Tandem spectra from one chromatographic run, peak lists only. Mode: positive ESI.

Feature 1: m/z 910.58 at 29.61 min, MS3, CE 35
272.178 44
379.117 66
399.865 32
407.368 167
486.784 133
550.653 35
594.438 276
649.650 165
687.256 183
764.465 140
864.018 76
880.774 305
892.445 1000
893.857 120

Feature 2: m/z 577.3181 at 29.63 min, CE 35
343.178 29
361.173 30
371.250 80
377.290 33
389.193 63
406.266 42
424.225 247
432.204 71
442.228 521
460.222 1000
504.563 45
523.355 49
541.344 196
559.343 255

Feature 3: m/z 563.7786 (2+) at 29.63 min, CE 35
244.161 388
440.736 127
455.807 175
473.796 650
474.398 89
482.846 930
504.314 390
545.689 87
605.371 110
623.403 454
721.401 139
865.412 230
883.446 1000
884.476 105

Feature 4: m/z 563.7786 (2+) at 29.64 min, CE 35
244.134 522
455.951 119
473.999 613
483.001 1000
504.402 291
505.388 123
545.763 153
554.870 153
623.380 357
721.421 123
865.505 216
866.577 124
883.449 989
884.405 397

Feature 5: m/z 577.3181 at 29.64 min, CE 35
371.158 46
389.163 51
424.233 210
425.340 56
432.323 43
442.202 416
443.302 79
460.224 1000
461.279 215
523.254 36
541.354 121
542.414 45
559.340 222
560.345 57

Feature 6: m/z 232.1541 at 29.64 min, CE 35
84.933 296
143.971 22
173.039 1000

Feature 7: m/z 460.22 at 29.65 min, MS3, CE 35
254.207 24
272.263 47
288.137 31
341.034 25
343.073 37
398.265 27
406.197 35
414.282 23
415.322 30
424.248 354
432.395 100
442.201 1000

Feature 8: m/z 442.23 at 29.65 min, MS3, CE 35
254.241 100
272.148 69
341.190 117
342.595 94
343.247 279
380.223 33
396.120 49
397.211 198
398.139 39
406.229 111
407.178 126
414.257 107
424.183 1000
425.294 248

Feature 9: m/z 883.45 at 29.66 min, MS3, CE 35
407.161 51
430.520 39
559.324 55
571.457 58
637.489 345
647.464 52
649.390 125
667.461 703
703.239 171
721.748 58
829.798 69
847.066 44
855.801 93
865.540 1000

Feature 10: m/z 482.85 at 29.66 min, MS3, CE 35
207.420 300
225.968 212
244.176 1000
395.606 72
407.457 192
425.265 184
461.185 688
465.184 429
473.881 997

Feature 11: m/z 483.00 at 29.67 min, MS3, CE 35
147.081 39
244.108 1000
245.215 32
368.217 122
401.945 62
443.661 66
461.186 142
462.490 25
464.744 215
473.693 355

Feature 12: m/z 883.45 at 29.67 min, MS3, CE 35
398.216 49
637.271 239
649.477 38
667.395 1000
703.633 48
847.148 132
847.804 54
855.658 84
865.448 681

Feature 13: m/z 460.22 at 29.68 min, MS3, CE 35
262.172 20
290.294 24
342.977 27
359.065 21
360.909 51
398.336 33
406.360 56
414.272 29
416.063 35
424.218 331
425.179 38
430.689 21
432.279 80
442.281 1000

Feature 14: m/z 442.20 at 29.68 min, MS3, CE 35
224.425 52
254.226 35
272.171 114
323.464 35
341.201 74
343.199 236
377.857 58
397.179 205
398.279 98
406.089 202
407.147 76
414.182 49
424.200 1000
425.219 51

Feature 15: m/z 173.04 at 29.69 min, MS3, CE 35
70.778 29
84.825 1000
154.535 164

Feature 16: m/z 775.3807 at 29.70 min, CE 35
355.211 26
452.321 37
505.357 39
513.235 63
523.403 138
531.323 109
541.291 1000
559.330 954
561.371 127
724.257 41
734.168 26
739.244 37
749.042 44
757.495 113

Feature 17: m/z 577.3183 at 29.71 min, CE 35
371.096 72
389.279 59
424.193 170
425.252 70
432.296 71
442.218 397
443.271 90
460.241 1000
461.217 159
523.263 38
541.249 158
542.306 40
559.279 160
560.378 62

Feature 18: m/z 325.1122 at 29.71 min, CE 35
127.033 42
212.263 30
213.169 34
235.138 22
247.129 67
268.111 1000
269.240 681
283.215 23
284.009 22
289.135 189
301.765 22
307.085 177
309.694 63

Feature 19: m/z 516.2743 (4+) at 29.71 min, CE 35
632.246 159
638.104 139
638.720 239
644.118 179
1880.611 164
1945.370 415
1962.662 276
1967.351 142
1971.730 357
1974.652 262
1983.728 205
1990.754 542
1997.776 1000
1999.235 149

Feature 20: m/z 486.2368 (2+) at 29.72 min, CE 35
261.003 32
426.388 72
444.235 198
444.887 125
459.321 137
459.921 76
468.278 330
468.928 78
474.360 81
477.387 1000
621.116 36
648.094 35
694.558 37
711.306 58

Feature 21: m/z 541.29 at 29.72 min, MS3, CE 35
268.123 51
345.292 44
410.343 65
412.536 91
440.238 39
452.328 81
470.085 46
495.271 64
497.325 42
505.205 157
506.408 72
513.368 168
523.411 1000
524.400 47

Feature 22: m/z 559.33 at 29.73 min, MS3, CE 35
274.122 35
397.219 25
410.565 31
470.477 40
495.459 38
522.818 49
523.426 118
531.490 32
541.325 1000

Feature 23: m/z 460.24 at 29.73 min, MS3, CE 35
242.460 34
288.260 70
361.332 37
406.088 48
414.514 23
416.574 27
424.191 585
432.207 144
442.215 1000
442.827 37

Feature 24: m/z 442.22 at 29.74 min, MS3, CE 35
254.099 48
272.145 104
324.679 62
343.061 340
355.056 40
379.133 71
396.219 72
397.235 202
398.511 32
406.267 105
407.162 89
414.198 90
424.210 1000
425.159 220

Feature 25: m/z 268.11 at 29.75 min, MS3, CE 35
212.072 1000
251.979 75

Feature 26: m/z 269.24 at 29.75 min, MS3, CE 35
212.051 366
213.054 1000

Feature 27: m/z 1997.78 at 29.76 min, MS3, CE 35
1857.214 168
1876.600 299
1925.858 392
1929.853 421
1933.043 173
1959.055 1000
1961.622 828
1966.620 122
1973.806 217
1978.403 610
1988.062 136
1989.396 203
1993.835 335
1994.840 425

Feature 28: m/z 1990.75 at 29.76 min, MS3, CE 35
1889.210 765
1902.110 274
1919.517 194
1939.079 598
1940.323 533
1947.645 215
1949.469 514
1953.924 1000
1961.802 311
1966.880 392
1979.625 299
1980.608 478
1985.886 812
1989.246 975

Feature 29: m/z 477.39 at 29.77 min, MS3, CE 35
232.946 70
347.236 73
393.437 67
423.091 146
444.282 1000
444.912 338
445.527 92
448.886 38
450.811 43
451.545 108
459.354 927
460.174 138
463.045 101
468.389 361

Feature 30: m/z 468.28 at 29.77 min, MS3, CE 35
137.024 177
383.891 123
388.296 192
444.393 873
446.380 170
450.483 270
459.612 1000

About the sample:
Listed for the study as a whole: food metagenome, blank sample
MS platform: LTQ-FT (Thermo Fisher Scientific)
Sample: food: Lactic acid bacteria beverages; organism: food metagenome
Title: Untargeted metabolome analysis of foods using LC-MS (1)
